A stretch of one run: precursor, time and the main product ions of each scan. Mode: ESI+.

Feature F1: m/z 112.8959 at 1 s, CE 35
(112.896 100)  (97.895 29)  (58.906 27)

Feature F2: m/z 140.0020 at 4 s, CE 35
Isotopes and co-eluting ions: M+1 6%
(132.138 100)  (65.096 81)  (63.063 80)

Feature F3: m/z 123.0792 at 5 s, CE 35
(82.053 100)  (63.645 82)  (68.706 79)  (72.047 79)  (50.674 78)  (91.736 71)  (67.221 71)

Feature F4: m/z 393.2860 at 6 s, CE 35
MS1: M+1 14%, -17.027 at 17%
(376.261 100)  (112.896 80)  (302.188 12)  (140.941 11)  (187.988 10)  (174.795 9)  (110.944 9)

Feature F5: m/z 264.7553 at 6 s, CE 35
(114.894 100)  (112.896 66)  (116.892 14)  (207.217 11)  (221.185 11)  (65.974 11)  (63.026 10)

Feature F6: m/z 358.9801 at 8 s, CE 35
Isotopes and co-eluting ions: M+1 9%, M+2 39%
(116.053 100)  (88.022 41)  (358.981 40)  (229.974 15)  (112.896 13)  (150.001 11)  (149.976 10)  (59.991 9)  (149.983 9)  (117.936 9)

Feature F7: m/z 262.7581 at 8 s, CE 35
(112.896 100)  (114.894 51)  (59.049 11)  (171.931 5)

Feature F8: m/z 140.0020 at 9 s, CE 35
(69.034 100)  (120.908 68)  (64.469 65)  (73.527 65)  (103.660 62)

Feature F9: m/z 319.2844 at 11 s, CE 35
(112.896 100)  (244.989 12)  (108.858 11)  (94.930 11)

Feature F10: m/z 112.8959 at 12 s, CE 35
(112.896 100)  (78.049 31)  (64.134 30)  (59.841 27)  (53.184 24)

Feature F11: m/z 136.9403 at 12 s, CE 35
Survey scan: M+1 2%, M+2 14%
(84.913 100)  (108.104 97)

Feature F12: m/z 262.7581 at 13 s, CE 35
(112.896 100)  (114.894 47)  (59.049 5)  (191.852 4)

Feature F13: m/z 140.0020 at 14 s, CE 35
(123.928 100)  (77.004 96)  (73.933 95)  (101.010 93)

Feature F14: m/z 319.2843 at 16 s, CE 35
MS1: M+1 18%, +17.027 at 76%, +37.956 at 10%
(112.896 100)  (59.049 27)  (258.803 12)  (59.091 11)  (68.969 11)

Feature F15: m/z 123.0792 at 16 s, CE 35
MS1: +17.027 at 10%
(80.050 100)  (82.053 77)  (78.059 49)

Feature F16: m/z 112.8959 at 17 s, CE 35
(112.896 100)  (109.104 45)  (105.880 42)  (81.051 40)  (101.858 38)

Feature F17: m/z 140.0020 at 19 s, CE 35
(96.871 100)  (57.070 93)  (62.939 92)  (51.042 84)  (51.017 80)  (77.985 73)

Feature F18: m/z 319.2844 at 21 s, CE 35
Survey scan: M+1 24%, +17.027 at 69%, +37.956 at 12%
(112.896 100)  (59.049 19)  (192.975 12)  (92.922 11)

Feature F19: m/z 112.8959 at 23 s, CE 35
(112.896 100)  (106.046 31)  (51.020 25)

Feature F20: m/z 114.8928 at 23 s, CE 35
(79.055 100)  (69.070 90)  (96.081 55)  (55.054 51)  (68.050 27)  (59.033 25)  (72.969 25)

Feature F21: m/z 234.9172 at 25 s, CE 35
(101.060 100)  (136.940 87)  (190.876 21)  (75.126 18)  (61.308 17)

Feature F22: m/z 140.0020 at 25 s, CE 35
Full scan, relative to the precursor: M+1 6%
(69.034 100)  (60.705 82)  (56.235 81)  (66.665 77)  (58.015 77)  (103.750 77)  (85.920 72)

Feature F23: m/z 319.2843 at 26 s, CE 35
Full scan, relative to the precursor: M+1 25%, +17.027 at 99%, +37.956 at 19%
(112.896 100)  (149.195 14)  (103.076 14)  (78.084 13)

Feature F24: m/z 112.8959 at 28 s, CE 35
(112.896 100)  (69.295 37)  (97.741 35)  (70.677 31)  (60.109 31)  (91.875 27)

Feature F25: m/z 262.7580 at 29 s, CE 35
(112.896 100)  (114.894 61)  (59.049 13)  (83.115 6)  (243.271 6)  (60.053 5)  (150.000 5)  (128.165 5)  (168.097 5)  (72.089 5)

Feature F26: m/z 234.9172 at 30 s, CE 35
(136.941 100)  (101.060 94)  (59.049 79)  (164.068 37)  (215.242 33)  (220.139 32)  (56.972 30)  (65.903 28)

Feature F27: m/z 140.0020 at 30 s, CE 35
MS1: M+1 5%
(116.714 100)  (116.575 94)  (71.735 91)  (75.928 90)  (122.353 88)  (130.297 88)  (112.913 86)  (120.764 85)

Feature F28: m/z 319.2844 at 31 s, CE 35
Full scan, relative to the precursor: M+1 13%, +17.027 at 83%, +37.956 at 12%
(112.896 100)  (136.941 18)  (200.142 14)  (279.828 13)  (104.932 13)

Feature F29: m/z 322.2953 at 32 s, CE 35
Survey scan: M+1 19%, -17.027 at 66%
(112.896 100)  (114.894 79)  (89.060 40)  (298.780 16)

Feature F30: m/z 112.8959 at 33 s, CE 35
(112.896 100)  (77.521 39)  (58.621 35)  (71.299 32)  (80.127 31)

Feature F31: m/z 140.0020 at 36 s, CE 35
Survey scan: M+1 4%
(69.836 100)  (69.034 97)  (115.829 96)  (56.744 93)  (118.195 92)  (100.752 88)  (59.254 83)  (70.746 82)  (67.297 78)

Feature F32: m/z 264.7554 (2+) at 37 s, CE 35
(114.894 100)  (112.896 50)  (116.891 18)  (107.071 12)  (430.308 11)  (255.226 11)  (297.182 11)  (57.142 10)  (142.948 10)  (286.205 9)

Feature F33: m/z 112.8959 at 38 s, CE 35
(112.896 100)  (52.369 40)  (61.592 37)  (51.047 35)  (85.305 35)  (67.671 34)  (92.589 34)  (72.314 32)  (50.642 30)

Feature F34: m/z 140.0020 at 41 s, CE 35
(69.034 100)  (65.060 68)  (113.946 63)  (128.150 63)  (72.891 59)  (101.132 53)

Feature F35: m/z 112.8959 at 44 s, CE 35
(112.896 100)  (50.063 33)  (62.184 32)  (111.295 32)  (61.727 31)  (53.277 30)  (58.224 30)  (98.802 29)  (63.137 29)  (52.513 29)

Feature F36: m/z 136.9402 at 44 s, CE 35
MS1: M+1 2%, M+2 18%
(81.070 100)  (70.016 71)  (68.044 68)  (94.052 65)

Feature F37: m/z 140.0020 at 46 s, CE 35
(122.650 100)  (116.721 89)  (76.051 88)  (83.092 87)  (124.444 87)  (69.441 84)  (110.481 82)  (127.620 76)  (126.437 74)

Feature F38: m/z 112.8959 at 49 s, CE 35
(112.896 100)  (51.528 30)  (79.572 28)  (73.864 28)  (86.705 26)  (63.011 25)  (50.334 23)

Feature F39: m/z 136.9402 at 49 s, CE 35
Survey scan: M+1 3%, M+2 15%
(81.070 100)  (83.039 100)  (57.982 72)

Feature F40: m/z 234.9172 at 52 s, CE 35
(101.060 100)  (136.941 90)  (68.946 44)  (166.110 34)  (57.034 31)  (61.033 30)

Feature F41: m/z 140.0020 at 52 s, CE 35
(105.395 100)  (61.967 98)  (57.349 91)  (92.481 89)  (59.228 77)

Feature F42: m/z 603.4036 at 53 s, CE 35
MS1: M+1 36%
(59.061 100)  (545.353 17)

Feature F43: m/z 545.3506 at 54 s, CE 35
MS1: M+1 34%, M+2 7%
(59.061 100)

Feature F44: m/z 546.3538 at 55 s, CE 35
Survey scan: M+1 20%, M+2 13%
(59.061 100)  (60.064 6)

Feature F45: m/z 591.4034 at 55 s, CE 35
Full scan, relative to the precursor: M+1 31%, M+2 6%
(59.061 100)  (533.353 4)  (459.214 3)  (193.249 3)  (56.011 3)  (274.834 3)  (141.053 3)  (242.783 3)  (235.236 3)  (141.843 2)

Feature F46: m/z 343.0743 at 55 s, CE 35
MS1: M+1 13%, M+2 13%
(343.076 100)  (291.906 91)  (77.046 87)  (238.061 85)  (212.859 83)

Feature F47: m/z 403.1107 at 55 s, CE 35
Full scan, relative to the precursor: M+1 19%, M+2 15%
(403.113 100)  (334.270 11)  (374.186 10)  (86.944 10)  (280.108 10)  (55.932 9)  (174.199 8)

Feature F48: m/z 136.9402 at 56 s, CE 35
(95.043 100)  (109.567 98)  (64.511 96)  (112.251 95)  (106.732 94)  (54.875 92)  (65.566 87)  (112.470 86)  (120.705 82)

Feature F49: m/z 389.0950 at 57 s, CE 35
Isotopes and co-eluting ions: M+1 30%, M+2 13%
(290.925 100)  (201.259 98)  (325.339 91)  (265.052 89)  (57.937 82)  (281.093 79)

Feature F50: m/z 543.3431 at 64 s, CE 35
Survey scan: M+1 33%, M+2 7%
(59.061 100)

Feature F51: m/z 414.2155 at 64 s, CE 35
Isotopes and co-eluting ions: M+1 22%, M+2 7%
(414.217 100)  (119.086 10)

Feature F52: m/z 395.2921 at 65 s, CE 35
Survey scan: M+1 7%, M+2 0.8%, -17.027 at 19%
(378.268 100)  (377.265 33)  (304.194 5)  (57.070 5)  (303.191 4)  (58.074 3)  (210.133 2)  (295.194 2)  (294.191 2)

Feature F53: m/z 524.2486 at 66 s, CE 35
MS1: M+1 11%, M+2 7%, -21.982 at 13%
(524.251 100)  (95.086 2)  (99.044 1)  (71.086 1)  (57.070 1)  (89.060 1)  (133.086 1)  (81.070 1)  (109.101 1)  (83.086 1)

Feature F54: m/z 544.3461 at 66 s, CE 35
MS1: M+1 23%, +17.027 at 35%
(59.061 100)  (60.064 6)  (133.061 4)  (76.040 4)

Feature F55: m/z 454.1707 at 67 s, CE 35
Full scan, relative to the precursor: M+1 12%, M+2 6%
(454.173 100)  (453.169 18)

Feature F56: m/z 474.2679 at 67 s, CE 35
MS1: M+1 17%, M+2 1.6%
(59.061 100)  (60.064 7)  (60.058 2)

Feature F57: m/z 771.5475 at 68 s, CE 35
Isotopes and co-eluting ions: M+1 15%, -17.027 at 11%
(377.264 100)  (378.267 87)  (376.261 49)  (379.270 31)  (303.191 5)  (394.291 4)  (395.294 4)  (302.187 3)  (304.194 3)  (294.190 2)

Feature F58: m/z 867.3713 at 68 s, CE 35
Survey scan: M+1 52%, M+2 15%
(453.170 100)

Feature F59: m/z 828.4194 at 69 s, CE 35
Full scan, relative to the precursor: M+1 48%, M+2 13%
(414.217 100)

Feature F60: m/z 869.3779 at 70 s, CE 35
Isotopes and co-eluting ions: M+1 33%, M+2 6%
(455.170 100)  (454.173 74)  (453.169 54)

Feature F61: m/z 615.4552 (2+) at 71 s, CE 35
(89.060 100)  (133.087 47)  (177.112 19)  (71.086 18)  (221.139 13)  (87.045 13)  (85.102 13)  (240.097 12)  (73.029 11)  (606.946 11)

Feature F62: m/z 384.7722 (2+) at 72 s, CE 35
(384.774 100)  (102.092 88)  (202.108 19)  (123.117 18)  (585.377 15)  (84.081 11)  (81.070 11)  (284.187 7)  (184.170 6)  (334.729 5)

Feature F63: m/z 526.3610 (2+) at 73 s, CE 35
(526.364 100)  (102.092 65)  (202.108 12)  (84.081 10)  (123.117 10)  (375.768 8)  (485.290 5)  (467.350 5)  (334.729 5)  (184.170 4)

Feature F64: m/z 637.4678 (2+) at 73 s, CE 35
(89.060 100)  (133.087 63)  (177.113 23)  (87.045 19)  (73.029 17)  (71.086 14)  (85.101 13)  (73.065 12)  (221.139 10)  (117.091 10)

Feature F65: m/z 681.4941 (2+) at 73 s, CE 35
(89.060 100)  (133.087 53)  (177.113 21)  (87.045 19)  (71.086 16)  (664.458 14)  (221.139 12)  (85.101 12)  (681.498 11)  (117.091 11)

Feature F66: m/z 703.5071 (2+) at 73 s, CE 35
(89.060 100)  (133.086 54)  (177.113 21)  (71.086 16)  (87.045 15)  (221.139 12)  (283.264 11)  (703.510 11)  (73.065 11)  (85.102 10)

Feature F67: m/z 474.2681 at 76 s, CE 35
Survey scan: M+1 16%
(59.061 100)  (285.244 16)  (60.064 5)  (417.348 4)  (324.661 4)  (263.995 3)  (440.672 3)  (406.102 3)  (199.780 3)  (69.070 3)

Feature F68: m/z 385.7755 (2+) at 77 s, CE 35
(102.092 100)  (385.777 31)  (123.117 17)  (103.095 17)  (586.380 16)  (202.108 13)  (81.070 12)  (84.081 11)  (59.061 9)  (62.060 5)

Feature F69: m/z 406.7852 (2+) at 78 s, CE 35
(406.787 100)  (102.092 77)  (246.171 22)  (59.061 21)  (123.117 16)  (146.118 12)  (629.404 12)  (202.108 10)  (356.740 10)  (303.812 9)

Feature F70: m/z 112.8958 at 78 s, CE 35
(108.914 100)  (50.082 86)

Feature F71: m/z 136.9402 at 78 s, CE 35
(108.919 100)  (50.534 97)  (50.431 95)  (111.559 91)  (104.566 89)  (103.658 80)

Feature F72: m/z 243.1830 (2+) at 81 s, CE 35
(102.092 100)  (243.184 39)  (302.197 32)  (123.117 26)  (81.070 17)  (62.060 12)  (114.092 11)  (84.081 11)  (424.308 6)  (85.065 6)

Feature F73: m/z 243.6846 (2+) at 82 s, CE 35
(102.092 100)  (302.197 29)  (123.117 27)  (81.070 17)  (114.092 13)  (62.060 12)  (243.686 11)  (84.081 10)  (85.065 7)  (103.095 6)

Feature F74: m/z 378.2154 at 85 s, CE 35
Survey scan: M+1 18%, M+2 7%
(378.217 100)

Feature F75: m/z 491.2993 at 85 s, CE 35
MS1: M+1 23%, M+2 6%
(491.302 100)  (265.132 6)

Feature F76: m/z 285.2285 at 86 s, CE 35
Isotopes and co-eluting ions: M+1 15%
(59.061 100)

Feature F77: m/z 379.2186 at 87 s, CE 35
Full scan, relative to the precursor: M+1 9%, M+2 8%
(379.220 100)  (112.896 4)  (171.881 1)  (121.121 1)  (336.302 1)  (114.893 1)  (182.910 1)  (110.116 1)  (82.992 1)  (111.048 1)

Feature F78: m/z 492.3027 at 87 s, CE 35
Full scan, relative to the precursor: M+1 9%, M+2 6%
(492.305 100)  (265.132 6)  (266.136 3)  (112.896 1)  (335.010 1)  (330.174 1)  (398.824 1)

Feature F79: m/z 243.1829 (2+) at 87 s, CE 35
(102.092 100)  (243.184 43)  (302.197 33)  (123.117 30)  (81.070 15)  (62.060 13)  (84.081 9)  (424.307 7)  (114.092 6)  (303.200 5)

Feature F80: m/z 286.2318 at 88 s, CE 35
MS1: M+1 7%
(59.061 100)  (60.064 15)  (60.058 6)  (114.092 2)

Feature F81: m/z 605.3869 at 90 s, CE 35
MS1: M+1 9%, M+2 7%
(605.389 100)  (96.107 3)  (109.949 3)  (356.315 3)  (368.285 3)

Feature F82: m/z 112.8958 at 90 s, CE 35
(112.896 100)  (50.464 38)  (65.554 34)  (88.282 34)  (92.400 34)  (57.184 33)  (57.199 33)  (107.815 33)

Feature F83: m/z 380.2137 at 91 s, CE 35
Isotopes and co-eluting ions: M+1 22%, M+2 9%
(380.216 100)  (112.896 14)  (114.893 7)  (59.061 5)  (245.240 4)  (250.785 3)  (130.138 3)  (257.951 3)

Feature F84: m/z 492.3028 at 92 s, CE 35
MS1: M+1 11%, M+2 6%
(492.305 100)  (265.132 4)  (112.896 2)  (114.893 2)  (266.136 2)  (64.951 1)  (117.984 1)  (133.977 1)  (116.923 1)  (197.209 1)

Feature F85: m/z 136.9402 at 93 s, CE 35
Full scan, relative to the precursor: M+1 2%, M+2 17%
(81.070 100)  (95.086 68)  (77.004 60)

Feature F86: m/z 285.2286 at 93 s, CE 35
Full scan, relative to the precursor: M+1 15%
(59.061 100)

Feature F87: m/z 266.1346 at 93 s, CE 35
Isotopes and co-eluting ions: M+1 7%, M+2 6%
(266.136 100)  (114.893 26)  (149.864 11)  (116.095 11)  (250.949 11)  (250.154 10)  (117.886 10)  (262.295 10)

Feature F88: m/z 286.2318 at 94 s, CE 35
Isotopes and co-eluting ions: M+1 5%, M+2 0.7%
(59.061 100)  (60.064 14)  (60.058 5)  (114.092 2)

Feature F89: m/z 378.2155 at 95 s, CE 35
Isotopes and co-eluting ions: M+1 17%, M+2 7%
(378.217 100)  (112.896 2)

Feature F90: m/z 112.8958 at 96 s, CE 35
(112.896 100)  (75.150 35)  (87.512 34)  (95.468 33)  (103.566 32)  (97.604 30)  (60.342 30)

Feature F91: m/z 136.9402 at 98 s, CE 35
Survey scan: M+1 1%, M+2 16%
(81.070 100)  (50.408 67)  (58.902 67)  (98.549 66)  (131.788 65)  (83.731 62)

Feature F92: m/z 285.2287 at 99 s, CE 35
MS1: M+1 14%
(59.061 100)

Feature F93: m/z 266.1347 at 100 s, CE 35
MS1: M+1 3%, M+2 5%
(266.136 100)  (109.678 34)  (180.585 29)  (66.797 29)  (186.676 28)  (101.480 28)  (52.421 27)  (214.620 26)  (178.686 25)  (60.912 24)

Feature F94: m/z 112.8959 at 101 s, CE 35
(112.896 100)  (59.578 45)  (69.045 44)  (106.430 42)  (100.602 39)  (98.265 38)  (55.853 37)  (70.439 37)  (77.189 36)  (52.263 34)

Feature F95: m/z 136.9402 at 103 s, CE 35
(81.070 100)  (87.028 47)

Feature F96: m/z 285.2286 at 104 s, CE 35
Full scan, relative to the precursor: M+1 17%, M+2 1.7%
(59.061 100)

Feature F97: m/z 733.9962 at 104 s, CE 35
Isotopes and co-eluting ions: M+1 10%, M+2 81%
(108.993 100)  (305.978 73)  (91.967 62)  (358.981 49)  (360.978 45)  (307.975 41)  (199.971 41)  (197.974 35)  (110.991 32)  (303.981 28)

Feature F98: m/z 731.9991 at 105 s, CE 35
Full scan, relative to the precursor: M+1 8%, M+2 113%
(108.993 100)  (305.977 72)  (91.967 71)  (358.981 60)  (303.981 47)  (197.973 42)  (199.971 32)  (356.983 29)  (360.978 19)  (110.991 18)

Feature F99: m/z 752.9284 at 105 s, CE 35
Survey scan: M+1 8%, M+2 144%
(129.923 100)  (379.910 59)  (112.896 56)  (326.907 52)  (218.903 39)  (220.900 38)  (324.909 33)  (381.908 24)  (271.907 20)  (131.920 19)

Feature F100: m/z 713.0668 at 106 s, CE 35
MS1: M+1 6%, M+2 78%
(285.048 100)  (179.041 61)  (287.045 54)  (177.044 53)  (283.051 40)  (88.064 38)  (338.052 33)  (340.049 28)  (181.038 14)  (71.037 14)

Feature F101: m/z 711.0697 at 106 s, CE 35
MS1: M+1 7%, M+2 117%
(285.048 100)  (177.044 75)  (283.051 71)  (179.041 52)  (88.064 48)  (338.052 40)  (287.045 26)  (336.055 19)  (71.038 18)  (340.049 14)

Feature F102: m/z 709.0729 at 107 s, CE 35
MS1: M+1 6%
(283.051 100)  (177.044 82)  (285.048 63)  (88.064 38)  (336.055 34)  (338.052 27)  (179.041 25)  (71.037 14)  (230.048 12)  (194.071 7)

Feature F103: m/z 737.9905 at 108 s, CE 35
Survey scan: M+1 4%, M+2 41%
(108.993 100)  (307.975 77)  (360.978 68)  (110.991 67)  (91.967 65)  (305.977 54)  (362.975 53)  (309.971 49)  (199.971 47)  (93.964 43)

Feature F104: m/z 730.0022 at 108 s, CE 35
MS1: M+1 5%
(108.993 100)  (303.981 74)  (91.967 57)  (356.984 55)  (197.974 48)  (305.978 46)  (358.981 45)  (250.977 22)  (199.971 17)  (126.020 12)

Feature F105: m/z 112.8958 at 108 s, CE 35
(78.582 100)  (79.556 98)  (99.424 95)  (55.378 91)  (58.459 91)  (82.814 90)  (67.537 86)

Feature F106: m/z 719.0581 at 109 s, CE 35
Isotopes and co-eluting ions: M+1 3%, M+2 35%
(287.045 100)  (289.042 86)  (181.038 57)  (179.041 55)  (342.046 38)  (90.061 32)  (88.064 30)  (285.048 28)  (340.048 22)  (291.039 21)

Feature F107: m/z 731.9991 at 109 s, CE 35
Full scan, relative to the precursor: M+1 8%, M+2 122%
(108.993 100)  (305.978 78)  (358.981 67)  (91.967 65)  (303.980 50)  (197.974 46)  (199.971 33)  (356.984 29)  (360.978 26)  (110.991 20)

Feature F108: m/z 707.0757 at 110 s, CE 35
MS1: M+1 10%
(283.051 100)  (177.044 64)  (336.054 38)  (88.064 24)  (230.047 11)  (71.037 8)  (194.070 5)  (389.057 5)  (105.091 4)  (247.074 2)

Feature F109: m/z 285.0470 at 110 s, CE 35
(59.061 100)  (109.870 21)  (184.803 19)  (165.902 19)

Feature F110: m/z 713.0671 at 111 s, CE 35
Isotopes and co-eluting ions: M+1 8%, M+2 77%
(285.048 100)  (179.041 63)  (177.044 57)  (287.045 56)  (283.051 40)  (88.064 35)  (338.052 34)  (340.049 29)  (71.038 14)  (181.038 14)

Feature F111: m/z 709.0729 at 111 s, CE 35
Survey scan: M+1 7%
(283.051 100)  (177.044 79)  (285.048 60)  (88.064 39)  (336.055 31)  (338.052 27)  (179.041 25)  (71.037 14)  (230.048 12)  (232.045 5)

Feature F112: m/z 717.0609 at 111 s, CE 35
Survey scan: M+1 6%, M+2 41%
(287.045 100)  (179.041 71)  (285.048 67)  (289.042 51)  (181.038 40)  (340.049 36)  (88.064 35)  (177.044 31)  (342.046 27)  (90.061 26)

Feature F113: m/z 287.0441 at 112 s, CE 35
(277.164 100)  (129.917 91)

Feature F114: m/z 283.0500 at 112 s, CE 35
(176.115 100)  (97.093 97)  (174.920 92)  (131.953 86)

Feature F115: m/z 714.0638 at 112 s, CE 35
(285.048 100)  (287.045 66)  (179.041 59)  (177.044 54)  (283.051 39)  (338.052 38)  (88.064 38)  (340.049 37)  (181.038 20)  (90.061 19)

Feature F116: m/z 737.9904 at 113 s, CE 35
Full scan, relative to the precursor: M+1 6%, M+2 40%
(108.993 100)  (307.975 82)  (91.967 64)  (360.978 64)  (110.991 59)  (309.972 58)  (199.971 56)  (362.975 55)  (305.978 50)  (93.964 40)

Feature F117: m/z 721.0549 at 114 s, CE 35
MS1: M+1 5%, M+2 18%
(289.042 100)  (287.045 73)  (181.038 67)  (179.041 53)  (291.040 41)  (90.061 40)  (88.064 32)  (342.046 30)  (344.042 28)  (285.048 23)

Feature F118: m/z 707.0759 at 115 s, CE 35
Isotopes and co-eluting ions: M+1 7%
(283.051 100)  (177.044 65)  (336.054 37)  (88.064 30)  (230.048 9)  (71.038 8)  (389.058 5)  (105.091 4)  (194.071 3)

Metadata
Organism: Vibrio cholerae
Acquired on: Thermo Fusion Orbitrap
Method: hilic pos
Strain: N16961 background
Material: bacterial cells
This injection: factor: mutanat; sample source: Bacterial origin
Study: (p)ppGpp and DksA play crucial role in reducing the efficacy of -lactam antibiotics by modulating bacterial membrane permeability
